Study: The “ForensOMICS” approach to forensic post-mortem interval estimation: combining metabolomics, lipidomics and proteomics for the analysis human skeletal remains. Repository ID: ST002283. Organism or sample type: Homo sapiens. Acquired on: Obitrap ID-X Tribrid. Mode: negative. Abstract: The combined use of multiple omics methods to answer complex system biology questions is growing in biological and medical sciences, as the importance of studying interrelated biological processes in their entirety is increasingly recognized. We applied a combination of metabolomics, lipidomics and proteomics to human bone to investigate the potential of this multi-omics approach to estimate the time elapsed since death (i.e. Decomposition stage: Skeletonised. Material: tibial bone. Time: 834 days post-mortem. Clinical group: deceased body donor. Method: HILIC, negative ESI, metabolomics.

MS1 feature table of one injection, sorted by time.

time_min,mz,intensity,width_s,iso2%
1.70,358.161,6.7e4,7,-
1.70,352.161,6.5e4,5,-
1.70,408.224,6.1e4,9,-
1.71,367.161,2.0e5,6,-
1.71,486.255,1.9e5,5,-
1.71,468.245,1.8e5,8,-
1.71,452.213,1.8e5,9,-
1.71,396.223,1.7e5,7,-
1.71,642.345,1.6e5,5,-
1.71,523.287,1.5e5,12,-
1.71,594.324,1.4e5,4,-
1.71,387.187,1.4e5,8,-
1.71,390.162,1.3e5,6,-
1.71,541.297,1.3e5,8,-
1.71,450.234,1.2e5,6,-
1.71,414.234,1.2e5,7,-
1.71,803.068,1.1e5,6,-
1.71,624.335,1.1e5,10,-
1.71,614.291,1.1e5,4,-
1.71,653.360,1.0e5,8,-
1.71,499.287,9.9e4,14,-
1.71,392.975,9.8e4,4,-
1.71,569.292,9.8e4,8,-
1.71,448.218,9.7e4,8,-
1.71,709.387,9.6e4,6,-
1.71,443.212,9.4e4,4,-
1.71,652.329,9.3e4,7,-
1.71,411.222,9.2e4,10,-
1.71,433.206,9.1e4,6,-
1.71,562.955,8.9e4,8,-
1.71,354.213,8.5e4,5,-
1.71,481.277,8.2e4,8,-
1.71,585.324,7.7e4,5,-
1.71,506.987,7.6e4,2,-
1.71,375.165,7.0e4,9,-
1.71,705.356,7.0e4,6,-
1.71,402.234,6.9e4,6,-
1.71,406.207,6.9e4,5,-
1.71,636.334,6.5e4,4,-
1.71,522.267,6.1e4,5,-
1.71,483.292,5.7e4,6,-
1.71,427.197,5.4e4,8,-
1.72,373.208,1.7e5,7,-
1.72,440.249,1.6e5,11,-
1.72,430.229,1.4e5,6,-
1.72,664.063,1.4e5,6,-
1.72,413.202,1.2e5,8,-
1.72,427.217,1.0e5,8,-
1.72,500.271,9.6e4,6,-
1.72,365.181,9.1e4,4,-
1.72,366.213,8.2e4,6,-
1.72,496.239,6.8e4,5,-
1.72,536.298,6.7e4,5,-
1.72,599.281,5.2e4,6,-
1.73,383.192,1.7e5,10,-
1.73,359.192,1.7e5,8,-
1.73,381.212,1.0e5,11,-
1.73,482.260,9.1e4,9,-
1.73,390.198,8.3e4,4,-
1.73,431.336,8.2e4,5,-
1.73,614.350,8.0e4,4,-
1.73,550.313,8.0e4,5,-
1.73,378.177,7.4e4,12,-
1.73,535.019,6.9e4,8,-
1.73,457.227,6.6e4,4,-
1.73,441.196,6.1e4,5,-
1.73,567.313,5.5e4,6,-
1.73,431.212,5.4e4,5,-
1.73,639.426,5.2e4,5,-
1.73,377.286,4.9e4,4,-
1.73,474.235,3.7e4,4,-
1.74,353.181,2.0e5,8,-
1.74,401.202,1.5e5,7,-
1.74,385.208,1.5e5,11,-
1.74,398.239,1.3e5,6,-
1.74,458.260,1.2e5,9,-
1.74,436.218,9.6e4,9,-
1.74,388.219,8.7e4,9,-
1.74,368.228,8.2e4,8,-
1.74,412.255,7.8e4,8,-
1.74,506.260,7.7e4,4,-
1.74,431.191,5.8e4,9,-
1.74,389.181,5.7e4,8,-
1.74,656.361,5.2e4,5,-
1.74,458.205,5.1e4,3,-
1.74,512.271,4.6e4,4,-
1.75,444.244,1.4e5,8,-
1.75,472.276,1.2e5,11,-
1.75,394.208,1.0e5,9,-
1.75,410.239,9.7e4,6,-
1.75,415.218,9.2e4,8,-
1.75,475.269,8.6e4,6,-
1.75,524.257,8.0e4,7,-
1.75,426.270,7.6e4,9,-
1.75,379.197,7.5e4,8,-
1.75,460.219,7.3e4,4,-
1.75,518.280,6.7e4,4,-
1.75,493.277,6.6e4,10,-
1.75,459.007,6.2e4,7,-
1.75,513.303,5.5e4,7,-
1.75,565.297,5.3e4,8,-
1.75,372.176,5.1e4,4,-
1.75,416.250,5.0e4,5,-
1.75,409.220,4.3e4,6,-
1.76,470.260,2.0e5,10,-
1.76,369.213,1.8e5,11,-
1.76,367.197,1.5e5,11,-
1.76,454.265,1.3e5,8,-
1.76,399.223,1.3e5,9,-
1.76,395.192,8.1e4,9,-
1.76,506.288,7.8e4,5,-
1.76,496.276,6.8e4,7,-
1.77,511.287,1.2e5,12,-
1.77,375.273,7.9e4,11,-
1.77,537.302,7.6e4,10,-
1.77,549.196,6.7e4,9,-
1.77,613.353,4.9e4,3,-
1.77,371.278,3.6e4,7,-
1.78,503.191,1.8e5,8,-
1.78,397.207,1.3e5,11,-
1.78,387.223,9.0e4,9,-
1.78,445.185,7.9e4,8,-
1.78,357.212,6.3e4,11,-
1.78,466.265,6.1e4,10,-
1.78,441.233,5.4e4,6,-
1.78,527.318,5.3e4,6,-
1.78,608.337,3.9e4,6,-
1.79,568.307,1.2e5,12,-
1.79,413.239,9.6e4,7,-
1.79,427.254,8.4e4,8,-
1.79,430.265,8.0e4,9,-
1.79,417.213,6.6e4,4,-
1.79,498.292,6.5e4,9,-
1.79,398.275,6.5e4,8,-
1.79,566.328,6.1e4,6,-
1.79,482.297,5.9e4,7,-
1.79,486.291,5.2e4,5,-
1.79,425.238,4.9e4,6,-
1.79,388.207,4.7e4,6,-
1.79,391.197,4.7e4,8,-
1.80,444.281,1.5e5,9,-
1.80,565.333,1.2e5,8,-
1.80,669.381,7.8e4,8,-
1.80,470.296,6.9e4,8,-
1.80,393.212,4.8e4,5,-
1.80,538.294,4.5e4,5,-
1.80,396.260,4.1e4,9,-
1.80,377.194,3.6e4,4,-
1.80,462.329,3.4e4,6,-
1.81,533.201,1.9e5,9,-
1.81,383.228,1.4e5,8,-
1.81,463.325,1.4e5,9,-
1.81,433.127,1.3e5,9,-
1.81,442.265,1.3e5,5,-
1.81,562.227,1.0e5,6,-
1.81,431.228,8.5e4,8,-
1.81,510.286,6.6e4,11,-
1.81,372.212,5.0e4,5,-
1.81,455.248,4.9e4,12,-
1.81,503.306,4.2e4,6,-
1.81,563.317,4.2e4,8,-
1.81,430.176,3.9e4,5,-
1.81,397.279,3.5e4,6,-
1.82,564.243,1.5e5,8,-
1.82,420.282,1.3e5,11,-
1.82,387.259,1.3e5,6,-
1.82,610.351,1.1e5,5,-
1.82,651.103,9.5e4,5,-
1.82,484.276,8.9e4,8,-
1.82,562.264,8.5e4,6,-
1.82,443.249,8.2e4,7,-
1.82,596.336,8.0e4,7,-
1.82,643.441,8.0e4,6,-
1.82,552.310,7.6e4,6,-
1.82,1139.554,7.3e4,6,-
1.82,377.159,7.2e4,12,-
1.82,355.233,7.1e4,7,-
1.82,542.318,7.1e4,6,-
1.82,411.259,6.8e4,6,-
1.82,457.243,6.7e4,9,-
1.82,477.232,6.4e4,7,-
1.82,559.022,6.4e4,7,-
1.82,493.316,6.3e4,11,-
1.82,585.360,6.3e4,8,-
1.82,468.281,5.9e4,11,-
1.82,540.303,5.7e4,5,-
1.82,608.270,5.2e4,7,-
1.82,491.191,4.9e4,7,-
1.82,518.239,4.7e4,5,-
1.82,512.306,4.6e4,4,-
1.82,452.285,4.4e4,5,-
1.82,364.186,4.1e4,6,-
1.82,427.234,4.0e4,5,-
1.82,593.326,3.9e4,4,-
1.82,365.218,3.7e4,8,-
1.83,415.254,1.5e5,8,-
1.83,660.263,1.4e5,5,-
1.83,583.116,1.2e5,6,-
1.83,395.228,1.1e5,9,-
1.83,560.286,1.0e5,7,-
1.83,487.001,9.2e4,7,-
1.83,514.891,8.9e4,12,-
1.83,429.233,8.3e4,8,-
1.83,407.202,7.2e4,5,-
1.83,475.195,6.6e4,7,-
1.83,377.002,5.5e4,6,-
1.83,383.240,5.3e4,8,-
1.83,535.364,5.2e4,10,-
1.83,624.368,4.8e4,6,-
1.83,453.924,4.5e4,8,-
1.83,401.121,4.3e4,4,-
1.83,434.251,4.3e4,8,-
1.83,375.144,4.1e4,5,-
1.83,445.244,3.8e4,8,-
1.83,757.527,3.7e4,8,-
1.83,423.164,3.5e4,6,-
1.84,500.307,1.2e5,7,-
1.84,724.869,9.2e4,8,-
1.84,371.228,7.0e4,6,-
1.84,480.281,7.0e4,9,-
1.84,367.233,5.5e4,7,-
1.84,558.999,5.5e4,5,-
1.84,451.310,4.7e4,3,-
1.84,442.892,4.0e4,8,-
1.85,515.129,2.0e5,5,-
1.85,468.895,1.9e5,6,-
1.85,656.883,1.5e5,7,-
1.85,443.285,1.2e5,5,-
1.85,604.869,1.2e5,8,-
1.85,369.249,1.1e5,8,-
1.85,400.907,1.1e5,8,-
1.85,719.090,6.8e4,6,-
1.85,792.857,6.4e4,7,-
1.85,390.890,5.9e4,5,-
1.85,501.113,5.6e4,6,-
1.85,363.214,3.9e4,8,-
1.85,599.090,3.6e4,5,-
1.86,378.917,1.5e5,11,-
1.86,446.904,1.1e5,12,-
1.86,728.250,8.3e4,5,-
1.86,472.312,8.0e4,8,-
1.86,582.878,7.9e4,11,-
1.86,740.844,6.3e4,6,-
1.86,650.866,5.2e4,5,-
1.86,374.905,3.9e4,7,-
1.87,536.882,1.6e5,7,-
1.87,440.996,1.1e5,8,-
1.87,672.856,1.0e5,5,-
1.87,653.411,8.7e4,9,-
1.87,385.244,8.2e4,8,-
1.87,423.007,7.1e4,7,-
1.87,639.395,6.2e4,4,-
1.87,425.275,6.1e4,8,-
1.87,358.992,5.0e4,11,-
1.87,398.228,4.9e4,10,-
1.87,357.078,4.5e4,7,-
1.87,624.407,4.4e4,7,-
1.87,586.289,4.3e4,5,-
1.88,670.412,1.0e5,9,-
1.89,409.144,5.0e4,4,-
1.89,539.300,4.2e4,3,-
1.89,801.093,4.0e4,5,-
1.89,598.135,3.8e4,4,-
1.89,413.275,3.7e4,5,-
1.89,660.384,3.5e4,5,-
1.90,397.224,1.9e5,10,-
1.90,415.291,7.9e4,6,-
1.90,733.106,7.3e4,6,-
1.90,431.278,5.7e4,5,-
1.90,361.164,4.8e4,11,-
1.90,621.417,4.1e4,5,-
1.90,613.105,4.1e4,5,-
1.90,545.118,3.8e4,6,-
1.90,684.423,3.8e4,13,-
1.91,529.145,1.8e5,6,-
1.91,441.250,1.5e5,11,-
1.91,485.276,1.2e5,9,-
1.91,665.119,8.0e4,6,-
1.91,477.131,4.2e4,6,-
1.91,671.415,4.0e4,9,-
1.91,681.093,4.0e4,2,-
1.91,651.374,3.7e4,5,-
1.91,358.133,3.6e4,5,-
1.91,573.329,3.5e4,6,-
1.92,530.275,1.8e5,6,-
1.92,657.457,1.7e5,5,-
1.92,597.132,1.2e5,6,-
1.92,624.319,8.6e4,5,-
1.92,667.426,7.1e4,7,-
1.92,660.338,7.1e4,9,-
1.92,713.469,6.4e4,5,-
1.92,771.543,6.0e4,6,-
1.92,683.456,5.3e4,5,-
1.92,729.495,4.7e4,5,-
1.92,623.473,4.7e4,5,-
1.92,510.233,4.6e4,5,-
1.92,559.345,4.0e4,8,-
1.92,406.269,3.7e4,5,-
1.93,621.131,1.2e5,5,63
1.93,541.315,8.4e4,11,-
1.93,515.235,8.4e4,5,91
1.93,511.078,6.4e4,6,-
1.93,433.010,6.3e4,12,-
1.93,870.485,5.6e4,3,-
1.93,367.214,5.2e4,6,-
1.93,389.075,5.0e4,5,-
1.93,356.095,4.3e4,6,-
1.93,688.415,4.0e4,4,-
1.93,411.240,4.0e4,6,-
1.93,357.012,3.6e4,9,-
1.94,487.291,1.8e5,6,-
1.94,447.062,1.7e5,9,28
1.94,698.442,8.3e4,6,-
1.94,619.133,6.5e4,5,-
1.94,727.484,4.6e4,6,-
1.94,682.444,3.9e4,7,-
1.95,481.363,6.2e4,5,-
1.95,359.186,5.0e4,7,-
1.95,375.023,4.7e4,7,-
1.95,697.474,4.3e4,8,-
1.95,544.290,4.1e4,6,-
1.95,433.216,3.8e4,11,-
1.96,371.064,2.0e5,6,18
1.96,475.173,1.1e5,5,-
1.96,423.179,8.2e4,6,-
1.96,543.160,6.6e4,5,-
1.96,600.373,3.4e4,14,-
1.97,387.285,1.9e5,5,-
1.97,489.259,1.4e5,5,-
1.97,681.442,1.2e5,6,-
1.97,553.329,7.1e4,5,-
1.97,421.028,5.4e4,7,-
1.97,707.181,5.0e4,7,-
1.97,355.284,4.5e4,8,-
1.97,497.308,4.2e4,8,-
1.97,647.431,4.0e4,4,-
1.97,455.266,3.9e4,7,-
1.97,618.353,3.5e4,9,-
1.98,439.352,1.9e5,6,-
1.98,590.296,7.3e4,6,-
1.98,456.342,7.3e4,5,-
1.98,741.500,6.6e4,6,-
1.98,430.302,4.9e4,12,-
1.98,499.293,3.9e4,6,-
1.98,498.321,3.8e4,7,-
1.98,638.335,3.6e4,4,-
1.99,491.282,1.9e5,5,-
1.99,625.448,7.3e4,5,-
1.99,785.558,4.6e4,7,-
1.99,655.168,3.7e4,4,-
2.00,368.185,2.1e5,5,-
2.00,671.473,1.5e5,6,-
2.00,496.305,1.3e5,6,-
2.00,639.194,1.0e5,6,-
2.00,657.528,9.3e4,12,-
2.00,473.321,5.2e4,7,-
2.00,415.268,4.0e4,6,-
2.00,485.067,3.9e4,5,-
2.00,384.222,3.6e4,10,-
2.01,605.480,1.6e5,7,11
2.01,367.231,1.6e5,7,-
2.01,521.081,1.5e5,5,26
2.01,585.097,1.5e5,5,36
2.01,661.447,1.4e5,6,-
2.01,695.457,1.1e5,7,-
2.01,595.492,1.0e5,7,-
2.01,365.216,9.9e4,7,-
2.01,791.529,9.4e4,6,-
2.01,365.230,8.4e4,10,-
2.01,451.206,8.0e4,12,-
2.01,362.235,5.8e4,5,-
2.01,507.029,5.7e4,17,-
2.01,509.148,4.9e4,5,-
2.01,373.201,4.9e4,8,-
2.01,742.503,4.8e4,5,-
2.01,610.474,4.7e4,15,-
2.01,795.545,4.6e4,3,-
2.01,1051.675,4.2e4,5,-
2.01,743.511,4.2e4,5,-
2.01,524.249,3.9e4,6,-
2.02,585.341,9.1e4,6,-
2.02,463.289,6.6e4,12,-
2.02,633.177,5.6e4,6,-
2.02,729.433,5.3e4,4,-
2.02,527.241,5.2e4,5,-
2.02,756.520,4.9e4,3,-
2.02,519.194,4.8e4,13,-
2.02,525.377,4.7e4,6,-
2.02,445.083,4.7e4,6,-
2.02,569.477,4.0e4,8,-
2.02,587.180,3.6e4,6,-
2.02,459.310,3.4e4,9,-
2.03,571.207,1.7e5,15,-
2.03,730.437,8.3e4,11,-
2.03,509.099,6.2e4,5,-
2.03,802.527,6.2e4,6,-
2.03,441.189,5.8e4,11,-
2.03,714.461,5.5e4,5,-
2.03,651.503,5.2e4,8,-
2.03,653.329,5.0e4,6,-
